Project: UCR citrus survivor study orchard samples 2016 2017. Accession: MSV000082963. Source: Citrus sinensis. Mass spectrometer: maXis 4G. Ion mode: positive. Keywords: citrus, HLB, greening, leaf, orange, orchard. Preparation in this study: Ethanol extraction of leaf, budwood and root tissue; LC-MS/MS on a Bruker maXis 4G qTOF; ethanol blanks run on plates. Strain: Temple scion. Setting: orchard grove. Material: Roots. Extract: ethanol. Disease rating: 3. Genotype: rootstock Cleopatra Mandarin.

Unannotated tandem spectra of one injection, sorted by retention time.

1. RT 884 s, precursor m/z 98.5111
77.998:83, 86.005:71, 87.003:999, 88.001:51, 88.023:39, 90.007:39, 90.944:88, 96.009:981,
97.010:88

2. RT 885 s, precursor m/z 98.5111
77.999:99, 82.998:39, 86.007:32, 87.003:999, 90.947:44, 96.008:951, 97.007:60

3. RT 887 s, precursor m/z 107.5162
76.998:455, 86.002:645, 87.003:923, 90.903:190, 91.023:341, 92.996:329, 95.011:531, 95.033:999,
96.010:341, 98.013:278

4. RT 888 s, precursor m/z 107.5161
86.004:999, 86.094:264, 87.004:207, 90.901:245, 94.903:207, 95.010:971, 97.006:537, 99.003:358,
105.028:320

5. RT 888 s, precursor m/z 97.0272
77.998:247, 86.004:66, 87.003:999, 87.028:66, 88.939:48, 90.947:41, 94.991:69, 95.011:71,
97.026:46

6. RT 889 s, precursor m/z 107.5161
86.005:999, 87.002:180, 90.902:90, 95.010:343, 97.012:307, 97.127:162, 98.012:144

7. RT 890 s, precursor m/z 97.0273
86.007:281, 87.004:999

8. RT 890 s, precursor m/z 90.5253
77.999:50, 79.018:48, 87.003:999, 88.006:45, 88.022:167

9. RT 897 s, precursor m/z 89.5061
77.998:40, 86.006:56, 87.003:999

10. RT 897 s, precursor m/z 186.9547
89.957:91, 97.969:265, 98.967:188, 105.932:210, 107.954:142, 111.943:110, 113.962:191, 114.970:359,
116.942:103, 117.978:213, 119.977:158, 125.957:103, 125.970:97, 128.951:265, 135.006:91, 135.947:207,
136.952:123, 145.930:281, 146.966:94, 159.972:103, 161.944:94, 162.006:152, 163.937:534, 164.981:113,
181.951:999, 181.976:126, 184.964:162, 185.079:110

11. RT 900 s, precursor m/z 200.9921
96.933:39, 106.991:138, 108.954:33, 114.969:409, 128.952:140, 131.973:79, 132.935:49, 135.941:118,
141.960:87, 145.938:49, 146.956:63, 153.952:250, 158.004:138, 158.960:806, 159.004:45, 159.962:138,
169.866:37, 176.010:110, 176.971:999, 178.968:77, 178.991:47, 181.987:37, 190.961:55, 193.982:63,
194.990:67, 195.960:43, 196.944:51

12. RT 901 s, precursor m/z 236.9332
125.981:146, 132.903:101, 156.975:138, 160.912:190, 161.918:150, 169.929:271, 183.910:133, 185.923:158,
186.930:210, 188.932:89, 195.908:101, 198.929:101, 203.916:222, 206.927:142, 209.945:93, 211.922:320,
211.944:93, 212.955:133, 213.918:999, 214.925:315, 215.944:93, 216.930:85, 219.925:138, 220.175:138,
226.916:117, 230.925:85, 231.937:166, 234.936:97

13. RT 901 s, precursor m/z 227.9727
74.951:181, 90.947:187, 103.054:89, 104.958:146, 113.960:98, 114.969:452, 119.949:101, 128.947:113,
135.945:238, 136.955:125, 141.957:122, 142.964:89, 145.927:125, 145.947:95, 146.959:113, 153.954:232,
161.940:89, 163.937:898, 169.057:92, 181.806:113, 181.947:639, 184.970:437, 186.954:999, 197.966:143,
199.971:92, 202.970:161, 204.967:705, 211.059:104
